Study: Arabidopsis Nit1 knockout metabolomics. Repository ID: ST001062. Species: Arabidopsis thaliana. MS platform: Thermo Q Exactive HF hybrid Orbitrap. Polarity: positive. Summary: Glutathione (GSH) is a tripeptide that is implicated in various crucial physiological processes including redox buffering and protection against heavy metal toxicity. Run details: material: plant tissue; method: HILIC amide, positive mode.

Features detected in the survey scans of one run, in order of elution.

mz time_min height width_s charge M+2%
180.0690 8.45 4.9e6 2 - -
198.1239 8.45 4.1e6 2 - -
280.0926 8.45 4.4e6 5 - -
402.2480 8.45 4.1e6 2 - -
296.0663 8.45 3.4e6 3 - -
169.0585 8.47 3.1e6 5 - -
102.0550 8.47 2.8e6 3 - -
125.0003 8.47 4.9e6 2 - -
293.1460 8.47 3.7e6 5 - -
184.0735 8.47 3.6e6 5 - -
98.9844 8.47 2.2e6 4 - -
64.7770 8.47 2.2e6 4 - -
64.7780 8.47 1.4e6 4 - -
393.1274 8.48 4.6e6 4 - -
144.9211 8.48 2.2e6 2 - -
149.2793 8.48 2.0e6 6 - -
135.0814 8.49 6.0e6 6 - -
259.2527 8.49 2.6e6 3 - -
256.9765 8.49 2.3e6 4 - -
118.0652 8.49 2.1e6 81 - -
253.1154 8.49 2.0e6 4 - -
146.5881 8.49 1.8e6 2 - -
149.2811 8.49 1.6e6 3 - -
157.1530 8.49 1.2e6 3 - -
147.5672 8.50 1.8e6 2 - -
192.0504 8.50 1.4e6 3 - -
134.0752 8.50 1.2e6 2 - -
131.0472 8.50 2.5e6 7 - -
185.0325 8.50 1.4e6 5 - -
171.0766 8.51 5.1e6 4 - -
129.0660 8.51 2.1e6 6 - -
263.2486 8.51 1.5e6 6 - -
151.1016 8.51 1.2e6 7 - -
226.1918 8.51 1.1e6 2 - -
177.0397 8.52 1.1e6 2 - -
304.2112 8.52 9.3e5 3 - -
147.1100 8.52 2.2e6 9 - -
356.1192 8.52 2.2e6 3 - -
233.0771 8.52 9.7e5 3 - -
344.0914 8.54 6.6e6 5 1 -
